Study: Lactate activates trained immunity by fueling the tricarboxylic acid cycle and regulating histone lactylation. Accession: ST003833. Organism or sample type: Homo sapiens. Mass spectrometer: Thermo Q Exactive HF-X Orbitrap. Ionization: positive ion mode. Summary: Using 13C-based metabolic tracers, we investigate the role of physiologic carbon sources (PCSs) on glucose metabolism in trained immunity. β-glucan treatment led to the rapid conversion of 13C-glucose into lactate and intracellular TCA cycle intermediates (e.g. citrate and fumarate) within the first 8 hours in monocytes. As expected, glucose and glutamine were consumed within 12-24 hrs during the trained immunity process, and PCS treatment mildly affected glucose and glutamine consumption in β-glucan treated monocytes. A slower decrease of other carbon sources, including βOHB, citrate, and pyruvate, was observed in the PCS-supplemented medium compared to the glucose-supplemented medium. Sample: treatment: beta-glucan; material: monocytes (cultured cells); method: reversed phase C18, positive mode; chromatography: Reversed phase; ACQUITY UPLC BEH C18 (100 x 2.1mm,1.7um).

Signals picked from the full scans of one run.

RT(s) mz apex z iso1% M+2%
326 565.6305 1.4e4 3 95 -
326 611.3628 1.3e4 2 70 -
326 430.2654 1.1e4 1 22 36
326 646.8816 1.9e4 2 74 -
326 482.2842 9.6e3 - - -
327 478.1852 1.6e4 - - -
327 485.2562 1.4e4 3 59 -
327 575.3528 1.2e4 2 67 -
327 633.3233 1.2e4 1 30 -
327 434.1952 5.0e4 1 19 -
327 642.3814 1.6e4 1 34 -
327 394.7547 1.3e4 2 43 -
327 518.2592 1.1e4 2 48 -
328 507.3020 1.1e5 3 83 -
328 640.8032 4.4e4 2 66 -
328 635.3844 1.4e4 1 32 -
328 452.1945 9.7e3 1 26 -
328 423.2659 1.7e4 3 60 -
329 628.6540 1.1e4 3 100 -
329 619.5759 9.6e3 2 44 -
329 391.2477 9.5e3 3 62 -
329 559.3445 1.2e5 1 27 4
329 466.5891 4.6e4 3 85 -
329 445.2651 2.4e4 1 20 -
329 416.5831 1.2e4 3 71 -
329 417.6847 1.6e4 2 40 -
329 586.3096 1.0e4 3 91 -
329 633.8400 9.6e3 - - -
330 589.8135 1.1e4 2 70 -
330 446.1951 7.5e4 - - -
330 518.2754 1.6e4 - - -
330 542.3186 1.5e4 1 29 30
331 517.7740 6.0e4 - - -
331 517.5233 5.2e4 2 75 -
331 634.0907 1.8e4 - - -
331 645.0908 1.8e4 2 43 -
331 500.2864 1.0e4 1 38 -
331 600.8349 1.5e4 - - -
331 644.8402 1.4e4 2 99 -
331 634.3421 1.1e4 - - -
